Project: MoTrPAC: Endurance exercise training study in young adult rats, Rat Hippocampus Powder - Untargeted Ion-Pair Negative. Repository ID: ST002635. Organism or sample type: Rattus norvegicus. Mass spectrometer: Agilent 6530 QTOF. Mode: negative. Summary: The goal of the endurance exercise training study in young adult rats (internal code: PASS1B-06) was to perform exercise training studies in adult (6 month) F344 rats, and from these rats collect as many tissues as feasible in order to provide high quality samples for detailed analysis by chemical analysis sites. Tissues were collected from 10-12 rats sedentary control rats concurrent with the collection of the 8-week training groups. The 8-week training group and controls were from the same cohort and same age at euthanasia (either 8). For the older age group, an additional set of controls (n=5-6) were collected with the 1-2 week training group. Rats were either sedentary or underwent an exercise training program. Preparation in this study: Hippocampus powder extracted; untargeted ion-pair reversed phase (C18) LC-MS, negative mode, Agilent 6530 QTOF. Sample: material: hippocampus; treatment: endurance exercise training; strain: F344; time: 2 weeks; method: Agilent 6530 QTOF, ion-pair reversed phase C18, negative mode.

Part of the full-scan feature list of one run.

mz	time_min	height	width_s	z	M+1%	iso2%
97.450	10.40	9.2e2	5	-	-	-
650.146	10.42	3.9e3	7	-	-	-
667.107	10.42	3.9e3	7	1	28	-
749.114	10.42	3.6e3	6	1	38	-
68.079	10.42	3.6e3	7	-	-	-
388.061	10.42	3.5e3	6	-	-	-
68.328	10.42	3.2e3	7	-	-	-
403.009	10.42	3.2e3	11	-	-	-
146.046	10.42	3.0e3	5	-	-	-
1174.129	10.42	2.7e3	8	1	36	-
128.036	10.42	2.6e3	6	-	-	-
949.213	10.42	2.5e3	6	1	37	-
96.010	10.42	2.5e3	7	-	-	-
933.247	10.42	2.3e3	4	-	-	-
68.411	10.42	2.1e3	7	-	-	-
976.219	10.42	1.6e3	6	-	-	-
68.579	10.42	1.6e3	5	-	-	-
95.254	10.42	1.5e3	6	-	-	-
182.046	10.42	1.3e3	5	-	-	-
95.446	10.42	1.3e3	5	-	-	-
809.036	10.42	1.3e3	7	-	-	-
1094.159	10.42	1.3e3	8	1	42	-
1053.200	10.42	1.2e3	5	-	-	-
1146.390	10.42	1.2e3	7	1	62	-
1166.458	10.42	1.1e3	6	1	72	-
126.011	10.42	9.9e2	4	-	-	-
128.251	10.42	9.9e2	6	-	-	-
1076.184	10.42	9.7e2	6	1	82	-
806.367	10.42	9.3e2	4	-	-	-
68.245	10.43	4.1e3	7	-	-	-
68.162	10.43	4.0e3	7	-	-	-
790.166	10.43	2.3e3	8	-	-	-
95.349	10.43	1.5e3	6	-	-	-
125.905	10.43	1.2e3	6	-	-	-
95.539	10.43	1.2e3	5	-	-	-
67.996	10.43	1.2e3	7	-	-	-
70.078	10.43	1.1e3	10	-	-	-
97.547	10.43	9.3e2	6	-	-	-
1013.178	10.45	3.6e3	6	1	24	-
69.993	10.45	1.6e3	7	-	-	-
823.153	10.45	1.3e3	6	1	42	-
95.160	10.45	1.2e3	6	-	-	-
854.045	10.45	1.1e3	8	-	-	-
743.027	10.47	1.1e3	12	-	-	-
1136.193	10.48	4.4e3	4	1	36	-
1035.160	10.48	1.6e3	6	1	45	-
237.008	10.50	1.8e3	3	-	-	-
1180.149	10.50	1.5e3	4	1	45	-
671.206	10.50	1.4e3	6	-	-	-
653.233	10.50	1.1e3	6	-	-	-
709.088	10.52	3.3e3	7	1	23	-
693.191	10.52	2.7e3	5	1	39	-
854.085	10.52	2.1e3	5	-	-	-
695.282	10.53	3.0e3	6	1	32	-
830.189	10.53	2.4e3	6	1	55	-
191.020	10.53	2.2e3	6	-	-	-
1194.143	10.53	1.2e3	5	1	43	-
1007.046	10.53	1.1e3	7	-	-	-
1172.156	10.53	1.1e3	7	-	-	-
991.084	10.55	4.4e3	5	1	41	-
445.059	10.55	3.3e3	8	1	37	-
569.026	10.55	3.3e3	6	1	26	-
874.153	10.55	2.8e3	5	-	-	-
795.261	10.55	2.6e3	5	1	52	24
1013.065	10.55	2.5e3	4	1	54	-
937.150	10.55	2.1e3	5	-	-	-
1081.381	10.55	1.9e3	5	-	-	-
1035.033	10.55	1.7e3	6	-	-	-
798.237	10.55	1.5e3	5	1	60	-
654.003	10.57	2.3e3	7	1	24	-
959.131	10.57	1.6e3	5	-	-	-
515.090	10.57	1.5e3	7	-	-	-
506.026	10.57	1.5e3	7	-	-	-
512.116	10.57	1.3e3	8	-	-	-
738.983	10.57	1.2e3	7	1	33	-
588.032	10.57	9.7e2	7	-	-	-
675.985	10.57	9.7e2	5	-	-	-
845.937	10.57	9.5e2	5	-	-	-
877.264	10.57	9.3e2	5	-	-	-
509.140	10.58	3.0e3	10	-	-	-
591.143	10.58	1.5e3	7	-	-	-
410.143	10.58	1.1e3	7	-	-	-
1044.107	10.58	9.9e2	5	-	-	-
760.962	10.58	9.6e2	7	-	-	-
1033.989	10.60	9.5e2	13	-	-	-
1130.020	10.62	9.8e2	5	-	-	-
1086.060	10.62	9.4e2	6	-	-	-
622.990	10.63	3.8e3	6	-	-	-
707.969	10.63	2.0e3	8	1	31	-
792.945	10.63	1.6e3	7	-	-	-
645.010	10.63	1.3e3	11	-	-	-
877.921	10.63	1.1e3	6	-	-	-
665.156	10.65	2.3e3	6	-	-	-
793.098	10.65	1.9e3	7	1	42	-
686.039	10.65	1.8e3	10	-	-	-
628.939	10.65	1.1e3	7	-	-	-
878.074	10.65	1.0e3	7	-	-	-
521.983	10.67	3.9e3	10	1	15	-
708.123	10.67	3.8e3	5	1	40	-
771.115	10.67	1.5e3	6	-	-	-
847.137	10.67	1.4e3	7	-	-	-
790.126	10.67	9.6e2	6	-	-	-
828.114	10.70	2.6e3	6	-	-	-
869.126	10.70	2.4e3	7	1	25	-
976.088	10.70	1.6e3	5	-	-	-
533.174	10.70	1.5e3	7	-	-	-
771.070	10.70	1.2e3	8	-	-	-
1013.191	10.72	3.0e3	7	1	49	25
891.109	10.72	2.6e3	7	1	47	-
1035.173	10.72	2.0e3	7	1	42	-
910.117	10.72	1.2e3	5	-	-	-
1057.156	10.72	1.2e3	6	-	-	-
621.038	10.77	2.9e3	7	1	29	-
751.042	10.78	1.2e3	6	-	-	-
1096.579	10.78	1.2e3	6	-	-	-
1127.203	10.78	1.1e3	6	-	-	-
1149.182	10.78	1.0e3	5	-	-	-
482.962	10.80	1.2e3	10	-	-	-
847.991	10.80	9.5e2	5	-	-	-
707.078	10.82	4.1e3	6	1	23	-
638.030	10.82	3.5e3	7	-	-	-
1028.147	10.82	3.1e3	5	1	38	-
1006.166	10.82	2.9e3	4	1	60	-
1050.130	10.82	2.0e3	4	1	52	-
729.057	10.82	2.0e3	6	-	-	-
1072.115	10.82	1.4e3	7	-	-	-
419.990	10.82	1.4e3	7	-	-	-
432.127	10.82	1.3e3	9	-	-	-
1170.108	10.82	1.2e3	5	-	-	-
826.016	10.82	9.7e2	5	-	-	-
1192.091	10.83	4.0e3	6	1	50	21
302.052	10.83	3.0e3	7	-	-	-
342.045	10.83	1.7e3	6	-	-	-
240.051	10.83	1.3e3	8	-	-	-
775.179	10.83	9.9e2	5	-	-	-
893.003	10.85	3.5e3	9	1	32	-
827.057	10.85	1.5e3	5	1	38	-
587.980	10.85	1.4e3	10	1	45	-
882.979	10.85	1.1e3	7	-	-	-
865.024	10.85	1.0e3	7	-	-	-
755.075	10.87	2.2e3	7	-	-	-
914.985	10.87	1.3e3	11	-	-	-
776.110	10.88	1.3e3	11	1	39	-
728.152	10.88	1.3e3	8	-	-	-
621.926	10.88	1.1e3	10	-	-	-
1078.930	10.90	3.2e3	8	1	36	-
549.952	10.90	2.8e3	9	-	-	-
1065.894	10.90	2.0e3	7	1	52	-
558.900	10.90	1.9e3	7	-	-	-
719.907	10.90	1.7e3	13	-	-	-
1050.936	10.90	1.7e3	9	1	55	-
1068.904	10.90	1.2e3	8	-	-	-
1072.917	10.90	9.5e2	7	-	-	-
612.948	10.92	3.3e3	10	1	20	-
1100.910	10.92	1.6e3	7	1	30	-
603.957	10.92	1.4e3	8	-	-	-
625.941	10.92	1.4e3	9	-	-	-
1122.892	10.92	1.3e3	7	-	-	-
561.910	10.92	1.2e3	6	-	-	-
885.110	10.93	1.2e3	5	-	-	-
804.884	10.93	9.4e2	13	-	-	-
634.930	10.95	1.9e3	9	1	25	-
739.203	10.95	9.9e2	14	-	-	-
652.047	10.97	3.3e3	7	1	38	-
674.028	10.97	1.3e3	7	-	-	-
663.049	11.05	9.9e2	6	-	-	-
194.989	11.20	3.7e3	6	-	-	-
84.992	11.20	2.1e3	6	-	-	-
130.993	11.20	1.3e3	9	-	-	-
178.977	11.21	2.7e3	9	-	-	-
459.194	11.21	9.3e2	8	-	-	-
1146.068	11.23	2.8e3	9	1	49	24
112.986	11.23	2.4e3	13	-	-	-
241.010	11.23	1.7e3	9	-	-	-
443.182	11.23	1.6e3	8	-	-	-
377.190	11.23	1.1e3	19	-	-	-
132.924	11.25	2.7e3	14	-	-	-
131.944	11.26	1.2e3	14	-	-	-
1093.664	11.28	1.8e3	4	1	30	-
1127.094	11.28	1.7e3	12	-	-	-
226.995	11.28	1.7e3	29	-	-	-
1082.167	11.28	1.7e3	6	1	74	-
1129.092	11.28	9.8e2	9	-	-	-
838.127	11.30	2.3e3	8	1	38	-
1082.663	11.30	1.1e3	8	2	116	-
892.070	11.33	1.5e3	7	-	-	-
999.319	11.35	1.7e3	9	1	50	24
908.044	11.35	1.6e3	9	-	-	-
957.270	11.35	1.1e3	8	-	-	-
886.059	11.35	1.1e3	7	1	32	-
982.021	11.36	2.1e3	9	-	-	-
1193.623	11.36	1.1e3	5	1	73	-
889.031	11.36	1.0e3	8	1	52	-
930.026	11.38	1.4e3	8	-	-	-
1084.295	11.40	1.1e3	9	1	46	-
116.928	11.43	1.1e3	30	-	-	-
852.088	11.46	2.2e3	8	-	-	-
937.058	11.48	2.2e3	6	1	38	18
915.072	11.48	1.8e3	8	1	31	-
1022.036	11.48	1.2e3	7	-	-	-
100.934	11.51	1.9e3	28	-	-	-
914.418	11.51	1.0e3	4	2	76	-
366.266	11.53	3.6e3	9	1	24	-
372.215	11.53	2.6e3	11	-	-	-
399.323	11.55	2.5e3	7	1	22	-
402.298	11.55	2.2e3	9	1	29	-
231.944	11.55	1.6e3	13	-	-	-
612.250	11.55	1.5e3	8	1	51	-
339.302	11.55	1.3e3	9	-	-	-
910.149	11.55	1.1e3	9	1	40	-
161.914	11.56	1.4e3	12	-	-	-
115.921	11.58	1.7e3	17	-	-	-
395.149	11.65	1.1e3	11	-	-	-
168.990	11.66	2.7e3	5	-	-	-
477.184	11.66	2.6e3	5	-	-	-
486.875	11.66	1.1e3	11	-	-	-
259.001	11.81	1.8e3	7	-	-	-
1166.696	11.85	1.6e3	32	-	-	-
339.302	11.90	3.9e3	9	1	25	-
486.876	11.91	1.5e3	27	-	-	-
485.335	11.93	9.9e2	11	-	-	-
244.986	11.95	3.2e3	6	-	-	-
180.989	11.95	1.3e3	11	-	-	-
316.921	11.98	1.9e3	31	-	-	-
509.190	11.98	1.3e3	10	-	-	-
809.602	11.98	9.7e2	27	-	-	-
343.260	12.00	1.3e3	8	-	-	-
327.197	12.01	2.4e3	15	-	-	-
826.786	12.03	2.1e3	26	-	-	-
808.597	12.03	1.3e3	34	-	-	-
741.809	12.05	2.0e3	31	-	-	-
432.273	12.08	2.8e3	10	-	-	-
996.742	12.08	2.0e3	33	-	-	-
401.898	12.10	1.5e3	39	-	-	-
571.854	12.10	1.4e3	22	-	-	-
1081.719	12.11	1.8e3	29	-	-	-
656.831	12.11	1.6e3	38	-	-	-
357.312	12.11	1.3e3	8	-	-	-
1141.342	12.13	3.5e3	7	1	69	28
836.151	12.13	2.1e3	5	-	-	-
1163.326	12.13	1.8e3	7	1	59	47
911.764	12.16	2.2e3	35	-	-	-
554.007	12.18	1.1e3	12	-	-	-
633.034	12.18	1.0e3	6	-	-	-
513.993	12.18	9.3e2	22	-	-	-
469.030	12.21	1.7e3	8	-	-	-
551.034	12.21	1.5e3	7	-	-	-
387.027	12.21	1.1e3	16	-	-	-
593.023	12.21	1.0e3	8	-	-	-
59.015	12.23	2.6e3	30	-	-	-
547.991	12.23	1.7e3	15	-	-	-
389.240	12.23	1.0e3	12	-	-	-
711.996	12.23	9.9e2	7	-	-	-
703.004	12.26	9.3e2	19	-	-	-
217.003	12.28	1.8e3	6	-	-	-
430.329	12.28	1.7e3	12	-	-	-
627.019	12.28	1.7e3	14	1	58	-
621.002	12.28	1.5e3	8	-	-	-
381.009	12.28	1.4e3	12	-	-	-
629.993	12.28	1.2e3	15	-	-	-
671.982	12.28	1.0e3	26	-	-	-
456.995	12.28	1.0e3	14	-	-	-
427.354	12.28	1.0e3	9	-	-	-
262.976	12.28	9.4e2	13	-	-	-
463.012	12.30	3.6e3	15	1	16	-
538.998	12.30	1.7e3	9	-	-	-
465.987	12.30	1.5e3	12	-	-	-
545.017	12.31	2.4e3	12	1	23	-
541.976	12.31	1.4e3	11	-	-	-
662.990	12.31	1.3e3	8	-	-	-
276.992	12.31	1.2e3	13	-	-	-
507.976	12.31	1.1e3	18	-	-	-
623.979	12.31	1.0e3	15	-	-	-
480.858	12.31	9.4e2	23	-	-	-
422.998	12.33	1.2e3	11	-	-	-
705.978	12.33	1.0e3	8	-	-	-
709.025	12.33	9.2e2	11	-	-	-
225.926	12.35	2.8e3	21	-	-	-
665.963	12.35	1.2e3	9	-	-	-
580.984	12.35	9.4e2	15	-	-	-
583.960	12.35	9.3e2	6	-	-	-
587.005	12.36	1.8e3	22	-	-	-
589.978	12.36	1.6e3	13	-	-	-
425.970	12.36	1.3e3	8	-	-	-
505.002	12.40	1.6e3	19	-	-	-
650.814	12.41	9.3e2	16	-	-	-
911.472	12.45	1.3e3	5	1	41	-
308.998	12.45	1.1e3	10	-	-	-
414.261	12.46	2.9e3	6	1	32	-
769.051	12.61	9.6e2	11	-	-	-
512.269	12.63	1.0e3	8	-	-	-
1075.702	12.64	9.2e2	29	-	-	-
990.722	12.66	9.9e2	26	-	-	-
675.020	12.69	9.4e2	7	-	-	-
677.041	12.73	9.5e2	8	-	-	-
645.024	12.74	1.1e3	14	-	-	-
587.024	12.78	1.2e3	5	-	-	-
691.034	12.79	1.1e3	14	-	-	-
339.301	12.79	1.1e3	18	-	-	-
711.034	12.81	1.0e3	6	-	-	-
697.030	12.81	1.0e3	19	-	-	-
474.233	12.83	1.2e3	9	-	-	-
665.031	12.83	1.2e3	14	-	-	-
603.035	12.83	1.1e3	7	-	-	-
119.036	12.84	1.2e3	7	-	-	-
573.048	12.84	1.1e3	12	-	-	-
701.030	12.84	1.1e3	11	-	-	-
645.032	12.86	1.3e3	6	-	-	-
425.339	12.86	1.3e3	9	-	-	-
225.928	12.86	1.2e3	11	-	-	-
675.041	12.86	1.0e3	15	-	-	-
717.051	12.86	9.3e2	10	-	-	-
679.025	12.86	9.3e2	6	-	-	-
747.037	12.88	1.3e3	16	-	-	-
725.026	12.88	1.1e3	11	-	-	-
769.033	12.88	1.0e3	16	-	-	-
431.287	12.88	9.4e2	9	-	-	-
689.047	12.89	1.3e3	16	-	-	-
675.028	12.89	1.2e3	10	-	-	-
511.023	12.89	1.2e3	21	-	-	-
513.027	12.89	9.4e2	5	-	-	-
759.034	12.91	1.2e3	10	-	-	-
751.034	12.91	1.1e3	9	-	-	-
605.031	12.91	1.1e3	12	1	57	-
537.022	12.91	1.0e3	16	-	-	-
745.044	12.93	1.4e3	11	-	-	-
701.045	12.93	1.1e3	7	-	-	-
733.032	12.93	1.1e3	12	-	-	-
685.039	12.93	1.1e3	11	-	-	-
593.042	12.93	1.0e3	5	-	-	-
563.017	12.93	9.2e2	15	-	-	-
609.043	12.96	1.1e3	19	-	-	-
599.025	12.96	1.1e3	8	-	-	-
565.027	12.96	1.0e3	12	-	-	-
653.043	12.96	1.0e3	16	-	-	-
707.028	12.96	1.0e3	15	-	-	-
617.024	12.96	1.0e3	7	-	-	-
554.009	12.98	1.2e3	50	-	-	-
629.030	12.98	1.1e3	9	-	-	-
625.032	12.98	1.0e3	22	-	-	-
558.328	12.99	2.1e3	8	-	-	-
765.052	12.99	1.4e3	9	-	-	-
683.042	12.99	1.4e3	17	-	-	-
555.351	12.99	1.3e3	7	-	-	-
767.033	12.99	1.1e3	9	-	-	-
428.276	12.99	1.1e3	12	-	-	-
813.045	12.99	9.6e2	11	-	-	-
651.047	13.01	1.2e3	11	-	-	-
579.042	13.01	1.0e3	7	-	-	-
585.035	13.01	9.7e2	13	-	-	-
791.034	13.01	9.5e2	26	-	-	-
641.041	13.03	1.8e3	30	-	-	-
717.035	13.03	1.4e3	20	-	-	-
599.033	13.03	1.2e3	11	-	-	-
793.044	13.03	1.1e3	13	-	-	-
731.025	13.03	1.1e3	7	-	-	-
633.044	13.03	1.0e3	15	-	-	-
862.044	13.03	9.8e2	8	-	-	-
649.032	13.04	1.4e3	6	-	-	-
665.032	13.04	1.3e3	9	-	-	-
637.040	13.04	1.3e3	10	-	-	-
605.020	13.04	1.1e3	7	-	-	-
807.015	13.04	1.1e3	14	-	-	-
845.050	13.04	1.0e3	5	-	-	-
559.038	13.04	1.0e3	16	-	-	-
571.034	13.04	9.9e2	18	-	-	-
883.033	13.04	9.3e2	15	-	-	-
899.032	13.04	9.2e2	10	-	-	-
699.038	13.06	1.3e3	10	-	-	-
613.038	13.06	1.1e3	7	-	-	-
799.039	13.06	1.1e3	16	-	-	-
595.995	13.06	9.6e2	10	-	-	-
671.041	13.08	1.4e3	23	-	-	-
623.042	13.08	1.2e3	22	-	-	-
763.037	13.08	1.2e3	10	-	-	-
644.032	13.08	1.1e3	10	-	-	-
631.037	13.09	1.3e3	9	-	-	-
624.031	13.09	1.0e3	18	-	-	-
889.043	13.09	1.0e3	5	-	-	-
505.010	13.09	1.0e3	16	-	-	-
645.031	13.11	1.4e3	9	-	-	-
785.035	13.11	1.3e3	10	-	-	-
843.059	13.11	1.3e3	10	-	-	-
585.024	13.11	1.2e3	13	-	-	-
729.038	13.11	1.2e3	6	-	-	-
865.035	13.11	1.1e3	8	-	-	-
251.096	13.11	1.0e3	5	-	-	-
718.033	13.11	9.9e2	11	-	-	-
699.031	13.13	1.7e3	12	-	-	-
401.338	13.13	1.5e3	7	-	-	-
663.025	13.13	1.4e3	14	-	-	-
629.048	13.13	1.3e3	6	-	-	-
805.047	13.13	1.3e3	11	1	80	-
911.029	13.13	1.1e3	11	-	-	-
603.022	13.13	9.4e2	8	-	-	-
749.051	13.14	1.8e3	21	-	-	-
637.026	13.14	1.7e3	15	-	-	-
647.049	13.14	1.6e3	7	-	-	-
587.015	13.14	1.5e3	4	-	-	-
779.052	13.14	1.5e3	15	-	-	-
